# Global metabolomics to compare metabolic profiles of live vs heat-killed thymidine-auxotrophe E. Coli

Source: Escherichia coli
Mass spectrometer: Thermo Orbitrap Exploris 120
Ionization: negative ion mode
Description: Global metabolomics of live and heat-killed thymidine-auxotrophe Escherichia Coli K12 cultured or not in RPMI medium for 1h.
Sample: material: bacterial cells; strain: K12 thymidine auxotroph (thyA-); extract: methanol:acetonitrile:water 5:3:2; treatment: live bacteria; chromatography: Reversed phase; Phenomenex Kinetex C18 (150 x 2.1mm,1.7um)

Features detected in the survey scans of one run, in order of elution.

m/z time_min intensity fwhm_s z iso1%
159.894 1.18 1.5e5 2 - -
121.016 1.18 1.2e5 6 - -
177.968 1.18 3.8e5 1 - -
121.030 1.18 8.9e4 12 1 16
176.970 1.19 8.9e4 5 - -
126.965 1.19 5.7e5 11 - -
172.994 1.19 6.0e4 35 1 18
163.953 1.19 1.0e5 5 - -
188.972 1.20 1.8e5 38 - -
160.893 1.20 1.6e5 3 - -
83.025 1.21 2.5e5 3 - -
162.893 1.21 2.3e5 4 - -
159.894 1.22 1.4e5 2 - -
83.025 1.23 3.1e5 3 - -
68.014 1.23 1.5e5 27 - -
121.016 1.23 1.2e5 2 - -
98.025 1.23 9.6e4 3 - -
160.893 1.23 1.5e5 3 - -
118.016 1.23 6.2e4 10 - -
112.986 1.24 2.5e5 21 - -
201.026 1.24 1.2e5 14 - -
120.032 1.24 3.5e5 9 - -
98.025 1.24 7.8e4 2 - -
160.977 1.25 5.9e4 56 - -
161.022 1.26 1.2e5 2 - -
159.894 1.26 1.5e5 8 - -
66.010 1.26 1.4e5 1 - -
68.014 1.27 1.3e5 5 - -
80.002 1.27 1.0e5 1 - -
177.968 1.28 3.8e5 3 - -
160.893 1.28 1.6e5 3 - -
66.010 1.28 1.4e5 1 - -
134.895 1.29 5.2e5 1 - -
236.977 1.29 5.8e4 69 - -
141.017 1.29 4.4e5 2 - -
162.893 1.29 2.4e5 5 - -
98.025 1.29 9.0e4 2 - -
126.965 1.30 5.3e5 3 - -
136.892 1.31 1.4e5 2 - -
158.893 1.31 9.5e4 46 - -
166.994 1.32 1.0e5 29 - -
177.968 1.32 3.9e5 2 - -
238.870 1.33 7.5e4 51 - -
162.893 1.33 2.4e5 4 - -
93.021 1.33 1.4e5 8 - -
161.022 1.33 1.3e5 6 - -
101.024 1.33 1.0e5 19 - -
160.038 1.34 1.2e5 9 - -
83.025 1.34 2.6e5 3 1 4
68.014 1.34 1.3e5 8 - -
98.025 1.34 9.3e4 4 - -
132.923 1.34 6.1e4 61 - -
102.957 1.36 9.3e4 23 - -
177.968 1.36 4.1e5 1 - -
159.894 1.37 1.4e5 1 - -
118.016 1.37 6.3e4 5 - -
160.893 1.38 1.5e5 2 - -
177.968 1.38 3.8e5 2 - -
120.032 1.39 3.3e5 4 - -
126.965 1.39 5.6e5 2 - -
159.894 1.39 1.5e5 5 - -
98.025 1.40 8.9e4 3 - -
162.893 1.40 2.1e5 2 - -
234.872 1.41 6.6e4 51 - -
118.927 1.42 5.6e4 8 - -
177.968 1.42 3.7e5 2 - -
115.040 1.42 8.9e4 23 - -
161.022 1.43 1.2e5 3 - -
162.893 1.43 2.3e5 2 - -
160.893 1.43 1.6e5 3 - -
75.009 1.43 1.3e5 37 - -
83.025 1.44 2.6e5 4 1 4
174.992 1.44 6.5e4 56 - -
177.968 1.45 3.8e5 2 - -
160.893 1.46 1.5e5 1 - -
96.960 1.46 8.4e4 53 - -
120.032 1.47 3.6e5 3 - -
159.894 1.47 1.4e5 2 - -
240.871 1.47 1.1e5 53 - -
235.974 1.47 7.3e5 5 - -
162.893 1.47 2.3e5 3 - -
121.016 1.47 1.2e5 1 - -
161.022 1.48 1.3e5 7 - -
126.965 1.48 5.6e5 6 - -
177.968 1.49 3.8e5 3 - -
158.893 1.49 8.0e4 14 - -
118.016 1.49 5.8e4 6 - -
120.032 1.51 3.6e5 6 - -
162.893 1.51 2.2e5 2 - -
98.025 1.52 8.3e4 4 - -
237.871 1.52 7.0e4 52 - -
83.025 1.52 2.3e5 4 - -
162.893 1.54 2.0e5 2 - -
126.965 1.55 5.5e5 2 - -
102.957 1.55 9.8e4 3 - -
112.986 1.55 2.7e5 6 - -
177.968 1.56 4.0e5 4 - -
118.016 1.56 7.6e4 5 - -
121.016 1.57 1.3e5 9 - -
188.972 1.57 1.9e5 3 - -
121.030 1.58 6.8e4 1 - -
134.895 1.58 6.4e5 24 - -
177.968 1.58 4.1e5 2 - -
120.032 1.58 3.3e5 1 - -
162.893 1.59 1.9e5 4 - -
98.025 1.59 8.0e4 2 - -
83.025 1.60 2.2e5 2 - -
68.014 1.60 1.2e5 12 - -
187.010 1.60 1.3e5 53 - -
126.965 1.61 5.7e5 9 - -
120.032 1.63 3.5e5 4 - -
188.972 1.63 2.1e5 3 - -
161.022 1.63 1.2e5 2 - -
217.003 1.64 3.7e5 24 - -
112.986 1.64 2.9e5 6 - -
160.893 1.65 1.2e5 4 - -
162.893 1.65 1.8e5 6 - -
121.030 1.65 8.2e4 3 - -
165.837 1.66 1.1e5 3 - -
187.098 1.67 1.8e5 1 1 8
266.090 1.67 5.2e4 1 - -
163.953 1.68 1.4e5 29 - -
728.152 1.68 6.5e4 1 - -
253.061 1.69 5.7e4 1 - -
417.571 1.69 5.4e4 1 - -
182.046 1.69 6.3e4 1 - -
83.025 1.69 2.7e5 5 - -
174.955 1.69 2.2e5 63 - -
207.942 1.69 1.2e5 60 - -
199.007 1.69 1.2e5 1 - -
206.944 1.69 9.6e4 61 - -
164.072 1.69 7.8e4 1 - -
237.067 1.69 6.0e4 1 - -
241.083 1.69 5.4e4 1 - -
186.114 1.69 5.2e4 1 - -
129.056 1.70 1.7e5 26 - -
247.119 1.70 6.4e4 1 - -
109.041 1.70 5.6e4 6 - -
160.939 1.70 1.2e5 62 - -
455.097 1.70 6.9e4 1 - -
188.972 1.71 2.6e5 9 - -
201.113 1.71 1.5e5 2 - -
222.956 1.71 1.1e5 64 - -
268.059 1.71 9.0e4 1 - -
255.822 1.71 5.1e4 6 - -
202.987 1.71 4.3e5 63 - -
220.960 1.71 2.6e5 66 - -
116.907 1.71 2.0e5 2 - -
118.904 1.71 1.8e5 2 - -
201.026 1.71 1.6e5 33 - -
163.040 1.71 9.1e4 2 - -
375.166 1.71 6.6e4 2 - -
160.897 1.71 6.4e4 2 - -
120.901 1.71 5.6e4 2 - -
103.040 1.72 4.6e5 2 - -
273.098 1.72 1.6e5 1 - -
275.114 1.72 1.0e5 1 - -
199.098 1.72 6.9e4 3 - -
177.968 1.72 4.6e5 12 1 5
221.958 1.72 3.4e5 66 - -
259.119 1.72 2.3e5 1 - -
143.916 1.72 2.2e5 10 - -
187.010 1.72 1.8e5 11 - -
171.048 1.72 6.9e4 3 - -
202.051 1.72 5.8e4 1 - -
126.965 1.73 5.5e5 1 - -
261.134 1.73 4.3e5 1 1 13
85.029 1.73 3.4e5 1 - -
163.840 1.73 6.0e5 4 - -
185.028 1.73 1.9e5 2 - -
218.960 1.73 6.8e4 19 - -
360.239 1.73 5.9e4 1 - -
389.182 1.73 5.4e4 2 - -
232.975 1.74 1.2e5 66 - -
172.994 1.74 9.1e4 22 - -
277.123 1.74 7.3e4 1 - -
178.966 1.74 5.1e4 62 - -
207.012 1.74 2.5e5 1 - -
178.067 1.74 1.2e5 2 - -
313.100 1.74 6.4e4 1 - -
256.155 1.74 5.8e4 1 - -
200.020 1.74 5.6e4 2 - -
227.038 1.74 5.6e4 2 - -
171.103 1.75 6.6e5 6 1 12
145.043 1.75 4.5e5 2 1 10
243.124 1.75 2.0e5 5 1 16
176.950 1.75 1.0e5 52 - -
115.921 1.75 9.0e4 12 - -
144.923 1.75 7.1e4 12 - -
244.997 1.75 5.9e4 2 - -
212.979 1.75 5.9e5 2 - -
182.010 1.75 2.5e5 2 - -
213.015 1.75 1.1e5 1 - -
176.970 1.75 1.0e5 36 - -
183.005 1.75 9.7e4 2 - -
213.880 1.75 9.0e4 4 - -
241.996 1.75 8.8e4 1 - -
231.160 1.75 7.5e4 2 - -
209.095 1.75 7.1e4 1 - -
231.124 1.75 6.5e4 2 - -
209.112 1.75 5.2e4 4 - -
371.157 1.75 4.9e4 1 - -
193.927 1.75 4.9e4 6 - -
141.017 1.76 6.5e5 28 - -
236.971 1.76 4.3e5 66 - -
217.003 1.76 4.3e5 10 1 8
183.103 1.76 2.4e5 3 - -
361.150 1.76 1.8e5 2 1 20
159.103 1.76 1.5e5 3 - -
287.150 1.76 1.5e5 2 - -
157.087 1.76 1.5e5 6 - -
185.075 1.76 1.1e5 2 - -
403.197 1.76 9.4e4 2 - -
160.842 1.76 7.8e4 8 - -
162.839 1.76 6.5e4 8 - -
275.150 1.76 6.1e4 6 - -
296.045 1.76 5.4e4 1 - -
214.145 1.76 4.2e5 1 1 13
213.113 1.76 9.0e4 4 - -
177.903 1.76 8.4e4 5 - -
249.032 1.76 5.1e4 2 - -
171.947 1.76 4.9e4 5 - -
227.129 1.77 2.0e5 8 - -
297.171 1.77 1.2e5 2 - -
192.083 1.77 1.1e5 2 - -
262.033 1.77 1.0e5 5 - -
461.167 1.77 1.0e5 1 - -
227.041 1.77 1.0e5 3 - -
280.000 1.77 9.6e4 5 - -
165.056 1.77 7.5e4 2 - -
201.077 1.77 7.4e4 5 - -
173.037 1.77 6.9e4 1 - -
295.122 1.77 6.7e4 2 - -
244.023 1.77 5.2e4 4 - -
134.895 1.77 4.8e5 4 - -
89.024 1.77 2.7e5 11 - -
238.969 1.77 7.2e4 40 - -
239.069 1.78 1.6e5 2 - -
213.026 1.78 1.0e5 4 - -
195.139 1.78 6.4e4 2 - -
168.103 1.78 6.3e4 3 - -
161.064 1.78 5.9e4 1 - -
181.087 1.78 5.8e4 4 - -
120.032 1.78 3.9e5 9 - -
85.029 1.78 2.8e5 1 - -
239.129 1.78 1.7e5 2 - -
255.124 1.78 7.2e4 7 - -
244.985 1.78 6.1e4 1 - -
112.986 1.78 7.2e5 9 - -
236.096 1.78 3.5e5 1 - -
175.080 1.78 2.1e5 5 - -
234.064 1.78 1.8e5 2 - -
100.934 1.78 1.7e5 7 - -
257.139 1.78 1.4e5 5 - -
241.057 1.78 1.2e5 2 - -
331.140 1.78 1.2e5 3 - -
359.974 1.78 1.1e5 5 - -
171.066 1.78 9.8e4 2 - -
497.188 1.78 9.4e4 2 - -
283.119 1.78 9.2e4 4 - -
211.098 1.78 9.1e4 5 - -
197.020 1.78 6.5e4 1 - -
322.000 1.79 1.9e5 5 - -
289.129 1.79 1.7e5 3 - -
290.028 1.79 1.2e5 7 - -
408.990 1.79 7.4e4 6 - -
229.108 1.79 6.8e4 10 - -
171.832 1.79 6.5e4 1 - -
230.986 1.79 6.4e4 2 - -
106.041 1.79 3.0e5 2 - -
185.082 1.79 2.9e5 3 - -
357.977 1.79 2.6e5 6 - -
417.213 1.79 2.1e5 1 - -
245.139 1.79 2.1e5 2 - -
239.070 1.79 2.1e5 2 - -
241.574 1.79 2.1e5 1 - -
247.072 1.79 1.5e5 2 - -
329.161 1.79 1.0e5 4 - -
242.070 1.79 8.5e4 1 - -
447.187 1.80 5.4e5 2 1 24
87.009 1.80 3.2e5 5 - -
101.024 1.80 2.0e5 15 - -
115.040 1.80 1.7e5 32 - -
355.019 1.80 1.5e5 4 - -
354.031 1.80 1.4e5 5 - -
189.077 1.80 1.4e5 2 - -
157.069 1.80 9.7e4 3 - -
483.152 1.80 9.6e4 2 - -
289.166 1.80 9.1e4 6 - -
98.025 1.80 8.4e4 18 - -
164.839 1.80 7.7e4 2 - -
333.969 1.80 7.5e4 6 - -
253.047 1.80 7.1e4 1 - -
223.101 1.80 7.1e4 5 - -
313.166 1.80 6.3e4 4 - -
424.004 1.80 5.0e4 3 - -
185.118 1.80 6.2e5 5 - -
173.118 1.80 3.7e5 5 - -
380.051 1.80 1.7e5 5 - -
281.143 1.80 1.5e5 2 - -
377.076 1.80 1.4e5 3 - -
406.131 1.80 1.2e5 7 - -
217.010 1.80 1.1e5 1 - -
285.093 1.80 1.0e5 4 - -
101.061 1.80 9.7e4 15 - -
343.140 1.80 9.4e4 6 - -
356.016 1.80 8.4e4 6 - -
317.124 1.80 7.8e4 5 - -
368.123 1.80 7.1e4 2 - -
117.056 1.80 6.2e4 10 - -
117.020 1.80 6.0e4 2 - -
134.011 1.80 5.3e4 4 - -
532.074 1.80 5.3e4 2 - -
262.026 1.80 5.2e4 3 - -
497.167 1.81 5.9e5 2 1 27
257.103 1.81 3.9e5 4 - -
363.060 1.81 2.9e5 4 - -
519.149 1.81 2.3e5 2 - -
342.001 1.81 1.7e5 6 - -
241.108 1.81 1.4e5 3 - -
367.032 1.81 1.4e5 5 - -
331.972 1.81 1.3e5 6 - -
434.991 1.81 1.2e5 4 - -
171.831 1.81 1.2e5 4 - -
436.988 1.81 1.0e5 4 - -
568.051 1.81 9.7e4 4 - -
303.145 1.81 9.4e4 4 - -
378.021 1.81 8.2e4 4 - -
223.064 1.81 8.2e4 3 - -
205.109 1.81 7.7e4 4 - -
73.029 1.81 7.3e4 9 - -
359.171 1.81 6.7e4 3 - -
562.085 1.81 5.8e4 3 - -
363.166 1.81 5.8e4 2 - -
128.010 1.81 4.9e4 4 - -
127.001 1.81 6.9e5 14 - -
300.044 1.81 5.0e5 4 - -
355.029 1.81 4.6e5 4 1 16
278.051 1.81 3.8e5 6 1 22
249.078 1.81 3.8e5 2 2 32
149.061 1.81 3.0e5 4 - -
301.166 1.81 1.8e5 3 - -
363.943 1.81 1.8e5 8 - -
268.983 1.81 1.5e5 1 - -
269.140 1.81 1.4e5 8 - -
190.859 1.81 1.3e5 12 - -
409.988 1.81 7.2e4 5 - -
136.863 1.81 6.6e4 2 - -
484.108 1.81 6.1e4 3 - -
387.114 1.81 5.6e4 7 - -
209.085 1.81 5.0e4 3 - -
280.983 1.81 5.0e4 1 - -
255.088 1.82 4.5e5 2 2 23
317.161 1.82 2.2e5 4 - -
115.076 1.82 2.1e5 6 - -
281.088 1.82 1.6e5 5 - -
259.192 1.82 1.3e5 2 - -
186.122 1.82 8.8e4 5 - -
379.018 1.82 8.2e4 4 - -
359.011 1.82 7.1e4 4 - -
291.145 1.82 6.9e4 5 - -
306.991 1.82 6.5e4 9 - -
76.969 1.82 5.5e4 6 - -
425.203 1.82 5.1e4 4 - -
377.022 1.82 5.0e5 5 - -
302.073 1.82 4.5e5 6 - -
146.025 1.82 2.8e5 4 - -
259.155 1.82 1.2e5 5 - -
333.156 1.82 1.1e5 6 - -
143.071 1.82 9.9e4 16 - -
104.954 1.82 9.1e4 6 - -
225.113 1.82 7.8e4 9 - -
302.040 1.82 7.7e4 2 - -
197.082 1.82 6.9e4 4 - -
367.949 1.82 6.9e4 4 - -
332.971 1.82 6.7e4 5 - -
341.109 1.82 6.4e4 8 - -
381.048 1.82 6.4e4 6 - -
319.140 1.82 6.2e4 4 - -
268.072 1.82 5.9e4 4 - -
243.071 1.82 5.6e4 3 - -
165.019 1.82 5.5e4 5 - -
267.073 1.82 5.6e5 5 1 11
431.229 1.82 5.4e5 1 1 24
121.030 1.82 3.6e5 8 - -
261.026 1.82 2.4e5 9 - -
112.999 1.82 1.6e5 51 - -
151.040 1.82 1.4e5 7 - -
279.127 1.82 1.4e5 4 - -
301.048 1.82 8.2e4 4 - -
179.071 1.82 7.9e4 7 - -
195.103 1.82 7.4e4 3 - -
149.945 1.82 7.1e4 5 - -
160.868 1.82 6.6e4 5 - -
258.106 1.82 6.5e4 3 - -
152.968 1.82 6.5e4 5 - -
511.183 1.82 5.7e4 1 - -
229.145 1.83 4.6e5 2 1 18
279.048 1.83 2.9e5 6 - -
102.957 1.83 1.8e5 13 - -
